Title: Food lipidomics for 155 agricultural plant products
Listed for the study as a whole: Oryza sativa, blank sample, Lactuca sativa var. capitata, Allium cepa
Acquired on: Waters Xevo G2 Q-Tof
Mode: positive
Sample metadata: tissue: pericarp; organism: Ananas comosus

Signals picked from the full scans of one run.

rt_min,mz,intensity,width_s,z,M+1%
7.56,652.6647,7.8e2,3,-,-
7.56,807.7195,6.8e2,4,-,-
7.56,882.7528,6.2e2,2,-,-
7.56,716.5085,4.8e2,4,-,-
7.57,170.1296,1.2e3,25,-,-
7.57,188.9591,1.0e3,7,-,-
7.57,781.7078,8.8e2,2,-,-
7.57,879.3346,4.2e2,2,-,-
7.57,795.9350,7.4e2,1,-,-
7.57,630.5874,6.7e2,2,-,-
7.57,718.5290,5.0e2,4,-,-
7.57,844.7390,4.1e2,2,-,-
7.57,872.5934,5.8e2,3,-,-
7.57,745.6365,5.2e2,2,-,-
7.58,768.6782,4.8e2,2,-,-
7.58,695.4646,4.0e2,1,-,-
7.58,916.7814,6.4e2,2,-,-
7.58,338.3240,6.1e2,2,-,-
7.58,796.2738,6.0e2,3,-,-
7.58,873.5852,4.8e2,6,-,-
7.58,881.7121,4.2e2,2,-,-
7.59,688.5017,5.4e2,2,-,-
7.59,155.1105,4.2e2,2,-,-
7.59,769.6992,4.1e2,1,-,-
7.59,755.6882,5.8e2,4,1,37
7.59,300.2949,3.9e2,2,-,-
7.59,151.1219,3.9e2,2,-,-
7.59,938.7345,3.9e2,10,-,-
7.60,149.9317,1.2e3,20,-,-
7.60,872.5727,1.0e3,12,-,-
7.60,392.2783,6.3e2,2,-,-
7.60,920.7307,5.1e2,1,-,-
7.60,427.3783,4.3e2,2,-,-
7.60,139.1258,3.7e2,4,-,-
7.60,880.7236,7.1e2,2,-,-
7.61,796.2658,6.6e2,1,-,-
7.61,631.5860,6.3e2,3,-,-
7.61,910.7799,1.1e3,2,-,-
7.61,690.4942,7.5e2,6,-,-
7.61,794.7240,5.5e2,4,-,-
7.61,636.6318,4.1e2,5,-,-
7.61,754.6888,9.9e2,13,-,-
7.61,129.1037,5.4e2,4,-,-
7.61,850.7046,3.9e2,3,-,-
7.62,690.5089,7.2e2,2,-,-
7.62,881.7223,7.1e2,3,-,-
7.62,155.1175,4.0e2,2,-,-
7.62,575.5089,3.9e2,3,-,-
7.62,727.7068,9.4e2,2,-,-
7.62,693.4496,8.1e2,4,-,-
7.63,792.7010,1.4e3,3,1,73
7.63,871.5725,1.4e3,15,-,-
7.63,330.3387,1.0e3,1,-,-
7.63,714.5006,5.0e2,18,-,-
7.63,864.6500,4.9e2,2,-,-
7.63,874.6943,4.5e2,1,-,-
7.63,849.9626,4.2e2,2,-,-
7.63,190.9523,7.1e2,7,-,-
7.63,768.7063,3.7e2,6,-,-
7.64,691.4561,9.6e2,5,-,-
7.64,726.6951,8.4e2,6,-,-
7.64,427.3727,4.8e2,5,-,-
7.64,644.6177,4.0e2,4,-,-
7.65,183.1494,4.0e2,14,-,-
7.66,290.2854,1.2e3,5,-,-
7.66,330.3341,9.9e2,5,-,-
7.66,939.7528,6.8e2,4,-,-
7.66,940.7959,6.2e2,4,-,-
7.66,188.9617,6.0e2,6,-,-
7.66,755.6914,5.8e2,4,-,-
7.66,984.8088,5.0e2,6,-,-
7.67,873.6867,1.2e3,6,-,-
7.67,679.6529,1.1e3,5,1,53
7.67,690.5080,8.6e2,16,1,30
7.67,718.5297,4.1e2,15,-,-
7.67,577.5081,3.9e2,11,-,-
7.70,1054.2976,1.3e3,5,1,73
7.70,535.4323,7.8e2,6,-,-
7.70,889.6674,4.6e2,7,-,-
7.70,167.0335,4.3e2,14,-,-
7.71,895.6439,1.1e3,8,-,-
7.71,1024.8505,1.0e3,8,1,73
7.71,968.7847,9.1e2,8,1,55
7.71,915.7009,5.5e2,9,-,-
7.74,916.6742,9.6e2,7,-,-
7.74,780.7147,9.5e2,10,-,-
7.74,1012.8411,5.8e2,8,-,-
7.74,427.3818,5.4e2,10,-,-
7.74,1025.8302,4.4e2,9,-,-
7.74,688.4929,3.9e2,14,-,-
7.74,873.5692,3.8e2,11,-,-
7.75,169.1341,1.0e3,17,-,-
7.75,996.8286,7.2e2,6,-,-
7.75,939.8049,5.6e2,11,-,-
7.75,301.2136,4.5e2,12,-,-
7.77,942.8356,5.7e2,8,-,-
7.77,994.3153,5.3e2,5,-,-
7.77,769.7123,4.8e2,7,-,-
7.79,129.0991,4.8e2,9,-,-
7.80,995.3312,6.4e2,5,-,-
7.80,820.6216,4.9e2,5,-,-
7.80,997.8002,4.0e2,6,-,-
7.80,207.1600,3.8e2,8,-,-
7.80,807.7467,3.8e2,8,-,-
7.80,943.8160,3.6e2,7,-,-
7.81,969.5977,1.7e3,7,-,-
7.81,190.9581,7.6e2,18,-,-
7.81,818.7137,6.5e2,14,-,-
7.81,714.5143,5.4e2,13,-,-
7.82,820.2836,7.6e2,8,-,-
7.82,931.8316,7.3e2,9,1,45
7.82,780.6532,6.6e2,8,-,-
7.82,996.3420,6.5e2,9,-,-
7.82,338.3457,5.0e2,10,-,-
7.82,392.2878,4.4e2,21,-,-
7.84,771.6022,1.4e3,7,-,-
7.84,772.6111,1.1e3,7,-,-
7.84,795.6800,7.7e2,8,-,-
7.84,872.5765,6.5e2,16,-,-
7.84,718.5440,5.7e2,9,-,-
7.84,139.1246,5.3e2,7,-,-
7.86,770.6622,1.1e3,4,-,-
7.86,111.0901,7.8e2,7,-,-
7.86,886.7797,6.5e2,11,-,-
7.88,806.7157,1.4e3,8,-,-
7.88,752.6571,1.4e3,6,-,-
7.88,754.6678,6.1e2,5,-,-
7.88,782.6752,5.2e2,7,-,-
7.88,788.5813,4.7e2,5,-,-
7.88,805.6251,4.0e2,8,-,-
7.88,807.6591,3.8e2,6,-,-
7.90,796.6923,1.2e3,9,-,-
7.90,691.4951,4.2e2,7,-,-
7.92,942.8131,5.2e2,8,-,-
7.92,811.7500,5.1e2,7,-,-
7.92,783.7074,4.9e2,6,-,-
7.94,1136.9298,1.3e3,7,-,-
7.94,892.6876,5.6e2,7,-,-
7.94,972.8244,4.8e2,6,-,-
7.94,965.7404,4.3e2,11,-,-
7.95,941.7862,1.0e3,9,-,-
7.95,782.5678,5.5e2,7,-,-
7.95,966.7484,4.9e2,8,-,-
7.95,958.7996,4.4e2,8,-,-
7.95,129.1044,3.6e2,6,-,-
7.97,987.8333,8.2e2,7,-,-
7.97,836.7621,7.7e2,10,-,-
7.97,1001.8637,4.8e2,8,-,-
7.98,871.5663,1.1e3,11,-,-
7.98,984.8121,7.0e2,7,1,47
7.98,171.1467,6.4e2,5,-,-
7.98,397.3856,4.6e2,6,-,-
7.98,833.7222,4.1e2,9,-,-
7.98,1014.8728,3.7e2,5,-,-
7.99,952.7896,1.3e3,4,1,68
7.99,970.8096,1.3e3,3,1,56
7.99,832.7393,1.1e3,5,-,-
7.99,169.1354,7.0e2,6,-,-
7.99,965.7673,6.9e2,9,-,-
7.99,190.9658,4.0e2,10,-,-
8.01,917.6913,1.4e3,6,-,-
8.01,1026.8662,1.2e3,8,-,-
8.01,783.7404,4.9e2,3,-,-
8.01,693.5273,4.1e2,5,-,-
8.03,926.8384,6.0e2,5,-,-
8.03,860.7730,4.0e2,5,-,-
8.04,998.8275,4.1e2,8,-,-
8.04,980.8256,4.0e2,6,-,-
8.05,922.8051,5.0e2,2,-,-
8.05,861.7728,5.0e2,7,-,-
8.06,658.6051,9.1e2,4,-,-
8.06,862.7739,6.6e2,7,-,-
8.06,129.1017,6.0e2,5,-,-
8.06,863.7586,5.5e2,5,-,-
8.06,946.8455,5.0e2,3,-,-
8.07,823.7503,1.1e3,2,-,-
8.07,188.9573,9.3e2,29,-,-
8.07,1128.3174,9.2e2,5,1,91
8.07,882.7431,6.9e2,4,1,45
8.07,1133.3681,5.3e2,5,-,-
8.07,784.7226,4.0e2,10,-,-
8.08,137.1083,4.3e2,2,-,-
8.08,754.7151,4.1e2,5,-,-
8.09,918.6747,4.2e2,3,-,-
8.10,409.3835,5.1e2,5,-,-
8.10,190.9569,8.8e2,12,-,-
8.10,822.7360,7.5e2,7,-,-
8.10,871.5605,7.1e2,2,-,-
8.10,966.7992,6.8e2,2,-,-
8.10,1132.8594,3.9e2,5,-,-
8.10,889.8057,3.7e2,3,-,-
8.11,783.7222,1.3e3,5,-,-
8.11,1012.8718,8.2e2,3,-,-
8.11,709.6765,7.0e2,5,-,-
8.11,169.1320,6.4e2,5,-,-
8.11,718.5458,5.4e2,4,-,-
8.11,875.7943,5.3e2,3,-,-
8.11,768.6987,4.0e2,2,1,61
8.11,1133.3829,3.7e2,2,2,88
8.11,964.8363,1.2e3,2,-,-
